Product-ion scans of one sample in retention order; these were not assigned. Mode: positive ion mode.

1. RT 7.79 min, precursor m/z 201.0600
mass_to_charge: [91.054,115.054,127.054,128.061,129.070,141.069,142.078,153.071,154.076,155.086]
rel_int: [16,33,31,41,68,17,25,95,42,100]

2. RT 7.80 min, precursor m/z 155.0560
mass_to_charge: [115.055,127.054,127.064,128.060,128.067,129.068,129.074,151.059,152.063,153.071]
rel_int: [100,75,16,53,77,30,14,9,43,80]

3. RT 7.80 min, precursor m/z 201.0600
mass_to_charge: [115.055,127.056,128.060,128.068,129.070,142.078,153.070,154.077,155.086,156.090]
rel_int: [36,23,27,26,58,19,79,32,100,14]

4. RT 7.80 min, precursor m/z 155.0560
mass_to_charge: [115.054,126.049,127.055,128.061,128.071,129.070,151.064,152.061,152.069,153.072]
rel_int: [75,8,94,85,12,13,7,24,15,100]

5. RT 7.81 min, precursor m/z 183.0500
mass_to_charge: [115.056,115.064,127.055,128.062,129.068,153.069,154.078,155.084,165.072,168.056]
rel_int: [50,39,80,75,36,96,100,68,40,27]

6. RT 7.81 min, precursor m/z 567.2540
mass_to_charge: [295.132,296.136]
rel_int: [100,12]

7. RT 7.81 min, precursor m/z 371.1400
mass_to_charge: [138.094,139.104,173.061,219.175,244.138,289.115,298.133,330.130,330.144,331.145]
rel_int: [21,11,9,15,9,100,13,20,11,18]

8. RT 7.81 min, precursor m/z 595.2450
mass_to_charge: [131.074,156.105,209.123,323.152,323.164,383.251,389.200,534.275,565.817,567.256]
rel_int: [75,51,84,100,55,77,63,62,71,56]

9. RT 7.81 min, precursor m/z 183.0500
mass_to_charge: [115.054,127.060,128.065,152.065,153.068,153.083,154.078,155.084,165.068,168.061]
rel_int: [68,39,33,47,100,34,68,57,29,63]

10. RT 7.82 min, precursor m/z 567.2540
mass_to_charge: [295.132,296.134]
rel_int: [100,6]

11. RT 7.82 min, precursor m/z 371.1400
mass_to_charge: [138.090,139.106,193.129,220.183,221.121,235.168,289.116,289.128,290.126,330.142]
rel_int: [11,9,8,14,14,9,100,35,10,29]

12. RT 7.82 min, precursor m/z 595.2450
mass_to_charge: [105.072,207.060,241.155,304.126,339.084,397.188,413.119,416.302,434.712,555.291]
rel_int: [51,93,82,66,46,78,64,50,58,100]

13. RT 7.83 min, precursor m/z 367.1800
mass_to_charge: [81.071,111.083,139.065,163.112,179.103,225.155,237.158,247.171,286.113,350.288]
rel_int: [67,61,63,61,96,59,73,61,100,71]

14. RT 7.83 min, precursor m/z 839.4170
mass_to_charge: [295.133,506.236,548.334,567.270,567.288,568.270,568.292,655.358,668.861,839.418]
rel_int: [8,5,5,100,42,23,6,7,5,64]

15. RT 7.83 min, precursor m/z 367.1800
mass_to_charge: [123.124,135.081,136.086,139.050,161.087,176.048,203.112,226.120,327.175,327.198]
rel_int: [49,42,48,48,43,75,43,75,66,100]

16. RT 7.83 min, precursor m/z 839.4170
mass_to_charge: [529.380,567.278,568.274,839.427]
rel_int: [6,100,17,19]

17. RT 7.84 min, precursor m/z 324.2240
mass_to_charge: [69.076,81.074,100.113,107.087,161.128,161.135,171.121,179.143,189.127,225.147]
rel_int: [19,29,100,28,34,49,22,45,43,58]

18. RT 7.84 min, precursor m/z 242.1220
mass_to_charge: [95.085,105.041,109.106,182.097,186.091,200.101,200.111,212.106,213.116,215.053]
rel_int: [20,29,23,39,24,83,100,40,19,23]

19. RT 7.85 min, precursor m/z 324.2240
mass_to_charge: [83.088,100.114,105.072,111.078,133.101,161.133,206.153,207.136,225.166,237.119]
rel_int: [33,92,20,32,21,100,32,28,23,18]

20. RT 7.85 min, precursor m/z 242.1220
mass_to_charge: [81.076,115.059,123.120,131.056,154.081,155.093,169.112,198.125,200.110,213.109]
rel_int: [9,11,16,10,9,21,18,12,100,9]

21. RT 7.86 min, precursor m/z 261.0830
mass_to_charge: [105.033,105.040,129.071,131.047,131.054,153.070,155.086,157.102,159.045,183.081]
rel_int: [34,19,44,21,18,19,79,11,100,10]

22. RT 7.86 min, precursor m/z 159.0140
mass_to_charge: [59.935,77.040,103.053,103.063,105.032,115.055,119.074,127.056,129.070,131.049]
rel_int: [5,100,81,38,63,12,5,5,10,7]

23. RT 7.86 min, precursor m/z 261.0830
mass_to_charge: [77.040,103.055,105.034,105.040,129.070,131.050,153.070,154.078,155.086,159.045]
rel_int: [16,11,64,20,48,36,19,12,91,100]

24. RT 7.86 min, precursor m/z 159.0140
mass_to_charge: [77.035,77.040,77.047,78.048,91.055,103.055,105.035,106.039,131.050,144.089]
rel_int: [41,100,18,17,13,72,70,10,28,11]

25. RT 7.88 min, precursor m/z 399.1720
mass_to_charge: [207.061,228.062,229.091,268.131,276.965,283.112,308.273,327.146,343.131,343.143]
rel_int: [27,30,24,28,32,40,24,100,27,40]

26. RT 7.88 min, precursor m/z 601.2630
mass_to_charge: [295.133,296.130,296.150,329.139,330.143,344.168,418.155,519.295,572.307,583.328]
rel_int: [92,16,8,100,19,7,8,15,10,14]

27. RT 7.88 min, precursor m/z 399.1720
mass_to_charge: [85.102,148.047,157.082,211.059,283.119,297.140,327.142,343.145,359.259,368.183]
rel_int: [28,42,23,25,67,53,100,70,25,32]

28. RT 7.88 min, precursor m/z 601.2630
mass_to_charge: [175.129,214.117,295.130,329.140,336.165,366.268,435.213,561.266,564.363,572.824]
rel_int: [12,18,90,100,11,12,10,13,10,13]

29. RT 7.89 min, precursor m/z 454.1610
mass_to_charge: [130.032,149.025,188.076,207.062,207.071,230.120,231.124,288.164,336.086,337.096]
rel_int: [13,60,20,17,18,69,11,21,100,13]

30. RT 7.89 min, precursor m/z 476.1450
mass_to_charge: [164.083,200.113,207.065,229.043,229.051,288.153,288.170,349.193,359.175,379.229]
rel_int: [35,44,56,100,56,43,34,61,57,35]

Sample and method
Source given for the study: cover crops
Preparation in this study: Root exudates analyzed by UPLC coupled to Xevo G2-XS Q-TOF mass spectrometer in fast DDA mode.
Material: root exudate
Dataset: CoverCrop RootExudates LCMS/MS DDA
